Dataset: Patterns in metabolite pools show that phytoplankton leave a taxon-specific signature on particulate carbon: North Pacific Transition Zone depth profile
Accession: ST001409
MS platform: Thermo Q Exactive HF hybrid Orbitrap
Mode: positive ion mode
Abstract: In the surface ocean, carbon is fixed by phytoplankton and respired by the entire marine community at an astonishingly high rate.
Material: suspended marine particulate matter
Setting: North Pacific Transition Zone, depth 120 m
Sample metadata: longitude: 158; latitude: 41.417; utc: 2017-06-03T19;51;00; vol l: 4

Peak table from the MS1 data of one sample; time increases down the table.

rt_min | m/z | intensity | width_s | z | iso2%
15.87 | 403.940 | 3.4e4 | 75 | - | -
15.87 | 189.062 | 3.3e4 | 40 | - | -
15.87 | 144.102 | 3.2e4 | 35 | - | -
15.87 | 141.001 | 3.1e4 | 5 | - | -
15.87 | 153.102 | 3.1e4 | 96 | - | -
15.87 | 160.012 | 3.0e4 | 12 | - | -
15.87 | 82.053 | 3.0e4 | 23 | - | -
15.89 | 468.904 | 7.5e4 | 85 | - | -
15.89 | 470.902 | 4.7e4 | 105 | - | -
15.89 | 190.050 | 3.7e4 | 54 | - | -
15.90 | 469.905 | 4.1e4 | 62 | - | -
15.90 | 342.995 | 3.9e4 | 29 | - | -
15.90 | 447.930 | 3.8e4 | 33 | - | -
15.92 | 115.059 | 8.5e4 | 13 | - | -
15.92 | 208.074 | 3.7e4 | 20 | - | -
15.92 | 123.393 | 3.2e4 | 69 | - | -
15.92 | 351.965 | 3.2e4 | 5 | - | -
15.92 | 134.118 | 3.1e4 | 8 | - | -
15.92 | 167.154 | 3.0e4 | 15 | - | -
15.98 | 223.096 | 4.0e4 | 63 | - | -
15.98 | 133.105 | 3.2e4 | 5 | - | -
15.98 | 114.055 | 3.0e4 | 30 | - | -
15.99 | 140.056 | 3.0e4 | 60 | - | -
16.01 | 473.964 | 1.0e5 | 107 | - | -
16.01 | 167.050 | 4.8e4 | 16 | - | -
16.01 | 142.048 | 4.3e4 | 11 | - | -
16.01 | 142.071 | 3.4e4 | 32 | - | -
16.01 | 72.045 | 3.2e4 | 20 | - | -
16.03 | 91.095 | 3.4e4 | 6 | - | -
16.04 | 119.084 | 3.2e4 | 190 | - | -
16.04 | 105.034 | 3.1e4 | 72 | - | -
16.06 | 322.847 | 3.9e4 | 53 | - | -
16.06 | 180.113 | 3.5e4 | 27 | - | -
16.06 | 138.091 | 3.1e4 | 35 | - | -
16.06 | 117.102 | 3.0e4 | 42 | - | -
16.07 | 115.060 | 5.7e4 | 8 | - | -
16.07 | 227.517 | 3.8e4 | 47 | - | -
16.07 | 578.907 | 3.1e4 | 22 | - | -
16.09 | 217.107 | 4.3e4 | 63 | - | -
16.09 | 249.185 | 4.3e4 | 76 | - | -
